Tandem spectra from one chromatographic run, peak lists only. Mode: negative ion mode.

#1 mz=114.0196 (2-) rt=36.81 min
Abundant (> 30 %): 96.0090
Less abundant (5–30 %): 52.0186; 72.9927; 114.0197
Low abundance (≤ 5 %): 61.4244; 62.5683; 62.6653; 72.0088; 88.9351; 89.8816; 96.5589; 120.3838

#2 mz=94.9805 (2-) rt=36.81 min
Abundant (> 30 %): 76.9697; 94.9805

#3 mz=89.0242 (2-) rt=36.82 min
Abundant (> 30 %): 59.0133; 60.9926; 89.0242
Low abundance (≤ 5 %): 50.7180; 51.1078; 55.4661; 56.7320; 57.0082; 57.4757; 59.9238; 61.5179; 61.8244; 62.3821; 64.4073; 64.4734; 65.0577; 66.8058; 66.8448; 68.7003; 73.4074; 79.0856; 84.7423; 84.9522; 85.1481; 87.0933; 98.3228

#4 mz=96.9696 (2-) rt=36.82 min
Abundant (> 30 %): 78.9587
Less abundant (5–30 %): 96.9696

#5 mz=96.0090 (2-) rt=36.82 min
Abundant (> 30 %): 52.0185; 77.9692; 96.0090
Less abundant (5–30 %): 55.0599; 55.6997; 59.6168; 68.0138; 72.8228; 77.5593; 79.3139; 80.7493; 101.8737

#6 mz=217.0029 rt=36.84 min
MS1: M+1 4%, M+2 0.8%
Abundant (> 30 %): 59.0133; 174.9925
Less abundant (5–30 %): 217.0031

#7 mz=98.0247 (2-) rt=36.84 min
Abundant (> 30 %): 98.0247
Low abundance (≤ 5 %): 51.0451; 56.4691; 57.9560; 59.5999; 64.9826; 70.0294; 77.4835; 79.6622; 80.2877; 90.1993; 103.1173; 117.7109

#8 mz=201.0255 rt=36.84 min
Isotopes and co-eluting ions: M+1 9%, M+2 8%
Abundant (> 30 %): 59.0133
Less abundant (5–30 %): 157.0357; 201.0255
Low abundance (≤ 5 %): 159.0152

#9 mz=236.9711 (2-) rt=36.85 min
Abundant (> 30 %): 59.0133; 194.9818
Less abundant (5–30 %): 133.9683; 176.9711; 177.9583
Low abundance (≤ 5 %): 78.9588

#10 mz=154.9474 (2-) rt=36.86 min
Abundant (> 30 %): 154.9474
Less abundant (5–30 %): 172.9577
Low abundance (≤ 5 %): 51.0894; 51.8276; 57.4288; 59.0165; 64.5373; 72.9926; 76.9697; 79.7018; 80.1777; 85.1677; 94.5852; 113.0607; 115.6207; 127.1380; 133.4402; 144.2052; 145.2749; 153.3655; 161.6320

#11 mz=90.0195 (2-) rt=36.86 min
Abundant (> 30 %): 90.0195
Less abundant (5–30 %): 50.4991; 70.6469; 75.4238; 85.0782; 85.4639; 91.6313; 98.5701; 104.4554

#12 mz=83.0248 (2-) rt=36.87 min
Abundant (> 30 %): 83.0249
Less abundant (5–30 %): 57.9176; 58.5826; 58.8781; 62.8618; 65.0140; 75.3161; 75.9818; 77.2305; 85.6630; 87.9719; 98.9372
Low abundance (≤ 5 %): 52.7979

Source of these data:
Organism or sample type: Mus musculus
Instrument: Thermo Exactive Plus Orbitrap
Study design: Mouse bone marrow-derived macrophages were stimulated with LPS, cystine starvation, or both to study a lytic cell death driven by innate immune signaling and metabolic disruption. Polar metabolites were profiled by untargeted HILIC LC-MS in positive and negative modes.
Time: 9 h
Genotype: wild type
Method: HILIC, negative mode
Treatment: cystine starvation plus LPS
Material: bone marrow-derived macrophages
Study: Innate immune and metabolic signaling retain damaged mitochondria at cell membranes for mitoxyperilysis
Accession: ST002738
